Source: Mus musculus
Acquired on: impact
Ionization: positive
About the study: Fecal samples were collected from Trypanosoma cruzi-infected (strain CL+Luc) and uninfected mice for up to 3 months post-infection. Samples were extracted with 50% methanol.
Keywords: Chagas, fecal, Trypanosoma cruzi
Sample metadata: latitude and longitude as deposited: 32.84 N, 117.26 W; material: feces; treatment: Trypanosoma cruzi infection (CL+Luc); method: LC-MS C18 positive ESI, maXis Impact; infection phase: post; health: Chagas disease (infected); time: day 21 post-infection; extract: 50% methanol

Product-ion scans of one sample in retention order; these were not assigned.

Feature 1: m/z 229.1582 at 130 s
strong (>30%): 70.0717 86.1018 116.0752
medium (5-30%): 69.0778 87.1073 117.0776
weak (<5%): 72.0873 84.0869 174.9880 175.9897 182.9425 200.9498 212.9226

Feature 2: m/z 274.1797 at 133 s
strong (>30%): 234.9559
medium (5-30%): 132.1069 198.9342 216.9466 235.9571 252.9655
weak (<5%): 84.9624 86.1003 110.0741 115.0905 120.0880 129.1071 136.0804 203.1520 236.9597 248.9420 253.9680

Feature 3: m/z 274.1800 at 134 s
strong (>30%): 234.9550
medium (5-30%): 84.0878 115.0915 116.0762 129.1063 130.0680 130.0915 132.1058 198.9352 216.9447 235.9563 252.9657
weak (<5%): 70.0721 86.1046 149.0623 174.9021 187.0300 234.9059

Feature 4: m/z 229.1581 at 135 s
strong (>30%): 70.0718 86.1016 116.0749
medium (5-30%): 69.0760
weak (<5%): 84.0865 86.0723 87.1052 110.0766 114.0592 117.0784 155.0061 158.0870 169.0231 194.9886 200.9497

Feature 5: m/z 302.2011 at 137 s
strong (>30%): 102.0959 123.1214
medium (5-30%): 72.0875 81.0745 84.0871 86.1022 95.0904 100.0804 103.1004 128.1108 130.0913 132.1079 145.0992 185.1696 203.1429 248.9425 263.9089 302.1995

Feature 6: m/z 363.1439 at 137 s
strong (>30%): 260.1055 278.1165 304.0945
medium (5-30%): 84.0492 86.0396 86.1016 110.0763 129.1056 132.1046 136.0806 140.0744 167.1118 184.1121 185.0965 202.1207 212.1071 261.1104 305.0953

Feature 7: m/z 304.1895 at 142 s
strong (>30%): 74.0657 100.0805 132.1062 145.1015 146.0858
medium (5-30%): 84.0863 86.1023 101.0788 102.0971 110.0654 123.1219 127.0906 141.1415 187.1480 197.1314 203.1419 215.1431 233.1525

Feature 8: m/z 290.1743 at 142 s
strong (>30%): 86.1018 131.0855 132.1071 143.1219
medium (5-30%): 70.0722 74.0661 84.0502 84.0865 113.0759 116.0775 120.0871 136.0803 147.1158 158.0989 159.0824 162.0585 171.1191 189.1269

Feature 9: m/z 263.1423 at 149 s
strong (>30%): 70.0714 137.0639 170.0647
medium (5-30%): 72.0866 107.0541 110.0756 120.0847 142.0696 145.0325 171.0678 179.0328 188.0748 197.0423 216.0939 234.9532 241.0306 250.1452 259.0440

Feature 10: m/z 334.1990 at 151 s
strong (>30%): 86.1018 107.0541 130.0902 136.0803 175.1135 291.0128
medium (5-30%): 74.0651 84.0509 102.0585 112.0804 120.0859 132.1078 157.1016 159.0988 173.0969 233.1530 263.0202 272.1642

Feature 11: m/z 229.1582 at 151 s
strong (>30%): 70.0714 86.1019 116.0754
weak (<5%): 69.0776 71.0749 72.0874 84.0860 87.1041 107.0543 117.0783 120.0847 123.0513 201.0476

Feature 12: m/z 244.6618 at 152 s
strong (>30%): 84.0862 202.0761 214.0762 215.0838 217.0997 230.1075
medium (5-30%): 84.0502 86.1023 107.0541 129.1063 130.0905 147.1171 156.0865 182.0672 189.1042 203.0834 216.0912 218.1070

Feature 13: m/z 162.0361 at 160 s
strong (>30%): 89.0441 116.0540 134.0646 144.0492
medium (5-30%): 106.0694 107.0541 117.0590 133.0568 145.0548
weak (<5%): 79.0594 90.0418 91.0589 105.0521 117.0377 119.0239 128.0291 135.0682 146.0654

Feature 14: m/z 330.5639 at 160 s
strong (>30%): 162.0592 282.0317
medium (5-30%): 163.0625 202.0212 208.0644 210.0482 220.0322 238.0424 246.0107 254.0368 256.0528 264.0215 300.0426
weak (<5%): 144.0495 192.0363 228.0583 236.0282 283.0344

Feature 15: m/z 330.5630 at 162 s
strong (>30%): 162.0591 282.0309
medium (5-30%): 163.0620 202.0206 210.0473 220.0313 228.0577 238.0415 246.0106 254.0366 256.0519 264.0208
weak (<5%): 144.0484 190.0545 192.0368 208.0640 283.0339 300.0410

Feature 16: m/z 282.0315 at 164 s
strong (>30%): 137.0632 147.0964
medium (5-30%): 70.0719 84.0501 84.0866 86.1014 110.0735 129.1066 130.0898 136.0781 148.0980 159.0978 162.0578 186.1043 214.0995 254.0429 256.0523 282.0286

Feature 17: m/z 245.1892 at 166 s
strong (>30%): 86.1019 162.0584
medium (5-30%): 69.0760 84.0861 130.0912 144.0488 188.0383 192.0366 202.0203 210.0469 220.0327 228.0578 238.0413
weak (<5%): 87.1041 110.0746 120.0856 132.1050 236.0262

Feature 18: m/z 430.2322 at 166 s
strong (>30%): 70.0708 86.1018 120.0844 157.1373 187.1474 217.0678 217.1227 229.1576
medium (5-30%): 110.0764 115.0908 127.0927 129.1073 153.0714 162.0594 199.0739 215.1411 263.1088 364.1523

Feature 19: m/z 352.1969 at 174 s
strong (>30%): 86.1014 129.1066 136.0811 143.1218 165.0585 182.0846 187.1476 201.1262
medium (5-30%): 84.0861 110.0759 130.0918 147.1161 156.1054 159.1168 193.1016 226.1218 239.1053 261.1600

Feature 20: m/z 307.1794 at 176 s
strong (>30%): 70.0710 112.0915 128.0749
medium (5-30%): 82.0708 84.0867 86.1022 110.0761 129.0774 130.0686 137.0642 170.0994 175.1237 203.0378 221.0466 272.1737 305.1572
weak (<5%): 120.0850 147.1177

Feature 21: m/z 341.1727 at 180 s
strong (>30%): 86.1013 108.0490 110.0765 126.0592 138.0591 162.0582 166.0541 297.1470 341.1753
medium (5-30%): 84.0870 120.0843 122.0639 129.1084 130.0904 137.0643 146.0638 170.1228 251.1406

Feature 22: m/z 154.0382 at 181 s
strong (>30%): 128.0541 146.0646
medium (5-30%): 116.0538 117.0606 118.0680 129.0516 130.0710 145.0582 147.0694

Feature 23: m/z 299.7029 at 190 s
strong (>30%): 86.1025 132.0851 143.1222 159.0960
medium (5-30%): 70.0712 84.0859 110.0756 116.0751 120.0857 129.1068 130.0702 130.0902 141.1069 147.1182 169.1014 170.0639 183.1520 231.1235

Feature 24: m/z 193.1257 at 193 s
strong (>30%): 128.0537 146.0642
medium (5-30%): 91.0590 105.0742 110.0750 118.0677 129.0557 131.0900 132.0483 133.1051 147.0665
weak (<5%): 95.0652 105.0520 107.0545 117.0623 135.0486 147.1215 150.0957

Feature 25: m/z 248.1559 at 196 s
strong (>30%): 155.1225 225.0950
medium (5-30%): 84.0867 91.0597 103.0594 107.0539 112.1171 113.0760 119.0541 120.0619 131.0540 179.0900 182.0765 207.0854 210.0713 226.0983
weak (<5%): 197.0998 211.0776

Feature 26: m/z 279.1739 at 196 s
strong (>30%): 86.1020 120.0854 193.0481 209.0435
medium (5-30%): 84.0862 103.0597 107.0545 121.0697 121.0889 159.0908 166.0897 175.0378 191.0312 191.0757 194.0515 219.0253 237.0372 241.0403

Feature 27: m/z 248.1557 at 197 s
strong (>30%): 155.1223 225.0949
medium (5-30%): 84.0860 91.0594 103.0590 104.0669 107.0542 112.1173 113.0756 119.0533 120.0616 131.0542 179.0893 182.0765 207.0844 210.0712 211.0789 226.0977

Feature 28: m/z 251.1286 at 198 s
strong (>30%): 84.0865 107.0543 112.1170 155.1220 156.1243 223.0308 225.0944 226.0974
medium (5-30%): 110.0765 113.0758 120.0609 131.0543 182.0742 205.0215 209.0421 210.0709 211.0726 241.0412

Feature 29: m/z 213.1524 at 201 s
strong (>30%): 93.0749 135.1211
medium (5-30%): 79.0601 81.0757 83.0549 91.0602 95.0533 105.0499 105.0756 107.0904 109.0710 119.0920 133.1062 136.1237 149.1349 151.1171
weak (<5%): 134.1098 153.1307

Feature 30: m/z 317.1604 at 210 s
strong (>30%): 86.1016 245.1396 317.1597
medium (5-30%): 84.0857 107.0540 110.0761 120.0851 121.0891 130.0682 132.0854 144.0849 157.1380 159.0956 175.0871 188.0747 202.0994 246.1417 270.0321

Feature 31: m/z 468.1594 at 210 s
strong (>30%): 468.1598
medium (5-30%): 120.0860 136.0799 137.0645 206.1219 236.1316
weak (<5%): 72.0872 86.1024 205.1371 207.1186 235.1482 249.1051 277.1962 294.2194 306.2219 307.2019 324.2306 455.2574

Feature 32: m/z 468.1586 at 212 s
strong (>30%): 206.1210 468.1597
medium (5-30%): 120.0854 136.0799 137.0646 236.1319 250.1464 455.2562
weak (<5%): 86.1013 107.0548 147.0486 162.0812 177.0579 277.1946 294.2219 307.2016 324.2320 352.0773

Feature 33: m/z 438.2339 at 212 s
strong (>30%): 147.0486 204.1056 206.1212 277.1939 294.2201
medium (5-30%): 107.0545 119.0535 148.0522 187.1485 203.1217 205.1370 220.1371 223.1476 274.1961 276.2112 292.2048 423.2288 425.2457

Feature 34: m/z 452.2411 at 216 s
strong (>30%): 100.0809 146.0854
medium (5-30%): 86.1018 120.0851 147.0875 156.0703 166.0909 213.1635 241.1565 259.1684 347.1309 365.1420
weak (<5%): 110.0762 129.1083 147.1181 173.0963 235.1117 449.1998

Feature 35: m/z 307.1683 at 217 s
strong (>30%): 136.0803 138.0957 164.0753
medium (5-30%): 124.0798 137.0832 152.0753 165.0784
weak (<5%): 93.0770 107.0905 110.0782 120.0849 122.0650 123.0707 126.0940 139.1003 140.0764 145.1038 182.0858

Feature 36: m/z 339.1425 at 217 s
strong (>30%): 86.1021 120.0854 121.0883 245.1087
medium (5-30%): 70.0723 110.0754 116.0749 130.0919 136.0792 143.1214 164.0742 172.0330 195.0924 208.0526 251.1085 253.1013 254.1153 257.1096

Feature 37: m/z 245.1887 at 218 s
strong (>30%): 86.1019
medium (5-30%): 69.0771 84.0878 91.0591 107.0901 109.1057 110.0789 120.0854 121.1070 130.0691 132.1065 144.0864 147.0495 157.0239 163.1510 225.0950
weak (<5%): 147.1208 155.0848

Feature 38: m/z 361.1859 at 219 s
strong (>30%): 289.1652 361.1866
medium (5-30%): 86.1026 120.0849 290.1683
weak (<5%): 70.0718 107.0549 107.0893 110.0758 123.0863 129.1072 147.1194 149.0652 169.1368 182.0832 231.1241 303.1860 313.1127

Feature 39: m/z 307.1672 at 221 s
strong (>30%): 136.0801 138.0958 164.0745
medium (5-30%): 83.0908 124.0795 126.0958 137.0829 152.0748 165.0768 166.0911
weak (<5%): 110.0763 120.0857 122.0641 123.0706 139.0997 180.1050 182.0858 291.1710

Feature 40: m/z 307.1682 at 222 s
strong (>30%): 136.0802 138.0958 164.0749
medium (5-30%): 83.0911 124.0807 126.0960 137.0826 152.0755 165.0781 166.0899 291.1728
weak (<5%): 110.0762 122.0648 123.0741 130.0688 139.0973 180.1056 182.0858

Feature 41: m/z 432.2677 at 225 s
strong (>30%): 86.1016 136.0802 273.1269 279.1010
medium (5-30%): 130.0907 147.1171 159.0974 187.1115 215.1071 249.1631 251.1073 255.1150 260.2002 274.1281 280.1062 328.1895 378.1679 429.2474

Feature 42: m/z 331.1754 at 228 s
strong (>30%): 259.1554 331.1745
medium (5-30%): 260.1577
weak (<5%): 110.0753 131.0886 145.1052 147.1206 157.1043 171.1195 211.1508 223.1535 241.1958 259.2084 269.1925 273.1692 287.1983 311.1192 329.1488

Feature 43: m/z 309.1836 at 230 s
strong (>30%): 83.0916 126.0954 138.0956 166.0907
medium (5-30%): 84.0928 107.0538 110.0757 120.0847 127.0998 136.0803 146.0641 148.0795 164.0758 167.0948 218.1183 249.1625 263.1821 291.1738

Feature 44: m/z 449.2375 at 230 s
strong (>30%): 377.2170 449.2376
medium (5-30%): 86.1017 120.0861 143.1214 157.1376 159.0955 166.0889 171.1173 199.1843 229.1568 263.1428 378.2203
weak (<5%): 130.0695 131.0889 170.0647 180.1062 319.1720

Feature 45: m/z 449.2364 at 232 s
strong (>30%): 377.2178 449.2375
medium (5-30%): 86.1016 110.0767 120.0851 130.0701 143.1219 157.1385 159.0948 166.0925 170.0660 171.1162 199.1832 263.1426 378.2190
weak (<5%): 185.1335 291.1483 447.2294

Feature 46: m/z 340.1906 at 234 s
strong (>30%): 136.0807 164.0746 181.1003 323.1632
medium (5-30%): 86.1004 91.0602 122.0651 124.0804 132.1041 133.1057 137.0828 138.0961 165.0757 182.0845 183.0901 277.1567 294.1843 340.1882

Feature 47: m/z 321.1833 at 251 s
strong (>30%): 108.0856 126.0957 136.0802 148.0799 150.0958 166.0905 168.1057 178.0901 194.0850
medium (5-30%): 83.0910 134.0647 138.0952 149.0844 151.0980 164.0742 176.0744 196.1007 275.1769

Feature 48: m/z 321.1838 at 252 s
strong (>30%): 108.0858 136.0804 148.0806 150.0957 168.1063 178.0904
medium (5-30%): 83.0911 109.0889 126.0960 134.0646 137.0838 164.0751 166.0904 194.0848 196.1010 261.1631
weak (<5%): 151.0997 176.0748

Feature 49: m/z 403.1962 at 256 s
strong (>30%): 331.1753 403.1965
medium (5-30%): 273.1707 332.1798 345.1905
weak (<5%): 95.0911 105.0743 107.0908 119.0919 120.0871 149.1001 156.0818 173.1353 273.1357 274.1742 333.1780 346.1911 357.1605

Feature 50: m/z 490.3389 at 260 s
strong (>30%): 345.1484 490.3406
medium (5-30%): 85.0338 86.1023 116.0748 120.0856 126.0955 144.1068 166.0908 185.1685 213.1634 233.1684 261.1619 265.2195 275.2031 279.1709 293.2148 346.1478

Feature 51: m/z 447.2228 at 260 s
strong (>30%): 375.2018 447.2220
medium (5-30%): 120.0855 137.0642 250.1484 267.1740 317.1951 369.0691 376.2037 387.0789 389.2177 445.2568
weak (<5%): 110.0756 116.0746 175.1171 179.0715 318.2006 377.2079

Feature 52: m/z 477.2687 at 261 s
strong (>30%): 405.2477 477.2684
medium (5-30%): 406.2505
weak (<5%): 157.1061 161.1372 162.1163 225.1650 229.0809 247.0880 333.1781 347.2065 351.1877 352.1887 369.1970 370.2003 405.1661 407.2535 462.2625

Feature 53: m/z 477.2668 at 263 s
strong (>30%): 405.2469 477.2676
medium (5-30%): 406.2503
weak (<5%): 126.0264 162.1178 289.1618 333.1748 347.2039 351.1863 352.1941 369.1923 407.2532 419.2652 433.1540 451.1715 462.2620 475.2327 475.2733

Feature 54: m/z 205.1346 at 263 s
strong (>30%): 164.0350 173.0395
medium (5-30%): 103.0590 107.0529 119.0532 120.0625 131.0534 146.0655 147.0485 150.0378 155.0312 159.0438 160.9936 167.0395 171.0445 179.0048 182.0472 197.0161

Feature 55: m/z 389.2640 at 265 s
strong (>30%): 95.0912 109.1038 121.1044 133.1051 147.1202 157.1080 159.1204 161.1365 180.1059 197.1358 199.1529 211.1548 271.2110 286.2394 317.1936 351.2316 353.2461 371.2613

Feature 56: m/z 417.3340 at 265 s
strong (>30%): 273.1684 345.1903
medium (5-30%): 211.1503 228.1624 245.1887 249.1026 274.1754 346.1942 347.1768 364.2818 379.2972 381.3140 399.3240 417.3313
weak (<5%): 72.0861 333.0784 382.2974 400.3085

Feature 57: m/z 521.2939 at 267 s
strong (>30%): 449.2747 521.2953
medium (5-30%): 450.2778
weak (<5%): 86.1020 93.0746 120.0848 121.1042 126.0277 131.0907 147.1191 159.0928 235.1735 391.2365 396.2760 451.2791 456.3144 463.2879 519.2986

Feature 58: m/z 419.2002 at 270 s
strong (>30%): 273.1712 345.1908 347.1768 417.2138 419.2009
medium (5-30%): 173.0533 191.0637 209.0718 210.1037 249.1056 289.1355 307.1433 308.1472 346.1938 348.1831 351.2343 403.2512 417.3326

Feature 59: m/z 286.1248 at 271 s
strong (>30%): 85.0339 162.1153 163.9730 181.9846 199.9935
medium (5-30%): 95.0920 102.0989 119.0933 121.1087 143.0907 144.1047 145.1062 159.1226 182.9685 218.0040 222.9878 240.9942 271.1315

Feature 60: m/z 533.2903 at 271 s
strong (>30%): 126.0266 408.2763 533.2908
medium (5-30%): 85.0344 131.0897 144.1055 145.1070 162.1164 211.1509 229.1612 247.1725 372.1854 407.2932 409.2788 531.2793
weak (<5%): 119.0900 163.1163 531.3263

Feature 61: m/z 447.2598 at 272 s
strong (>30%): 375.2375 447.2595
medium (5-30%): 376.2413 445.2582
weak (<5%): 95.0923 110.0763 124.0795 137.0647 140.1116 147.1213 151.1154 213.1646 253.1978 271.2092 287.1639 351.1875 369.1970 377.2470

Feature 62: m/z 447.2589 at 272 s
strong (>30%): 375.2376 447.2591
medium (5-30%): 376.2418 445.2578
weak (<5%): 110.0755 124.0803 133.0349 133.1058 136.0703 140.1116 156.0814 159.1198 253.1981 293.2146 317.1981 351.1872 369.1981 377.2428

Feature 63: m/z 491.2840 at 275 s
strong (>30%): 419.2630 491.2838
medium (5-30%): 209.1356 369.1975 420.2660
weak (<5%): 120.0864 126.0268 233.1683 247.0869 312.1983 330.2077 333.1746 333.2219 351.1844 351.2313 421.2712 476.2464 489.3164

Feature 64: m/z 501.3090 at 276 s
strong (>30%): 217.1736 245.1678 273.1620
medium (5-30%): 86.1013 98.1011 116.0747 126.0272 132.0852 134.1004 218.1780 229.1593 246.1713 274.1645 337.2527 345.1477 434.3248 462.2669 463.2726

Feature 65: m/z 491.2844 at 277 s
strong (>30%): 419.2634 491.2843
medium (5-30%): 420.2670
weak (<5%): 120.0851 126.0258 209.1357 233.1693 247.0886 333.1796 333.2254 351.1895 361.2207 369.1965 419.1959 421.2680 433.2733 447.2699 489.3253

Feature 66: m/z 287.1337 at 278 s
strong (>30%): 85.0341 162.1176 163.9735 181.9833 199.9937
medium (5-30%): 102.0960 103.0450 131.0901 144.1060 147.1207 203.1053 218.0029 224.1289 254.0052 275.1340
weak (<5%): 129.0857 182.9834 223.1210

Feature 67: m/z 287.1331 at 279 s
strong (>30%): 85.0340 162.1174 163.9741 181.9835 199.9939
medium (5-30%): 81.0752 103.0456 107.0888 133.1064 144.1052 145.1069 163.1200 183.0870 183.9800 203.1044 218.0039 254.0068
weak (<5%): 224.1275

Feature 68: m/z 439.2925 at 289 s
strong (>30%): 123.0487 131.0750 277.1830
medium (5-30%): 85.0346 103.0805 132.0779 137.0650 144.1069 163.0790 225.1682 249.1887 278.1860 379.2170 439.2921
weak (<5%): 177.0950 189.1183 250.1921 380.2215

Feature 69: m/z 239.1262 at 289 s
strong (>30%): 115.0122 133.0224 134.0645 154.0799 174.0954 203.1154 209.0733
medium (5-30%): 105.0429 112.9978 125.0587 131.0055 133.0566 145.0764 149.0164 151.0339 171.0361 173.0541 191.0642

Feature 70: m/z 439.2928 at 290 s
strong (>30%): 123.0486 131.0755 137.0645 277.1833
medium (5-30%): 85.0340 103.0809 121.1066 132.0778 144.1059 163.0791 225.1682 249.1862 278.1879 308.0727 351.0900 369.2447 379.2114 439.2904

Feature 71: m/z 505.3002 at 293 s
strong (>30%): 433.2791 505.3006
medium (5-30%): 434.2838
weak (<5%): 100.0811 120.0853 159.1228 162.1179 211.1539 355.2657 356.2743 373.2747 375.2386 427.1983 435.2890 456.1747 463.2033 483.2690 503.2934

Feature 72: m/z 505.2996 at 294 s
strong (>30%): 433.2783 505.3000
medium (5-30%): 434.2819
weak (<5%): 100.0792 119.0906 161.1369 162.1183 355.2669 356.2729 373.2744 375.2357 435.2834 447.2980 454.3327 456.1786 472.3420 503.2939 503.3340

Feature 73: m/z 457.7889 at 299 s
strong (>30%): 389.2531
medium (5-30%): 147.1220 149.1007 159.1210 161.1375 355.2640 390.2563 447.2431
weak (<5%): 131.0755 133.1050 135.1215 201.1295 245.1578 353.2063 356.2667 387.2339 431.2631 445.2088

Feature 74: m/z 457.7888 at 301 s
strong (>30%): 389.2522
medium (5-30%): 149.1002 161.1367 355.2660 390.2541 429.2342 431.2619 447.2419
weak (<5%): 131.0748 145.1059 159.1211 189.1302 199.1528 351.1902 356.2688 409.1799 427.1951 445.2110
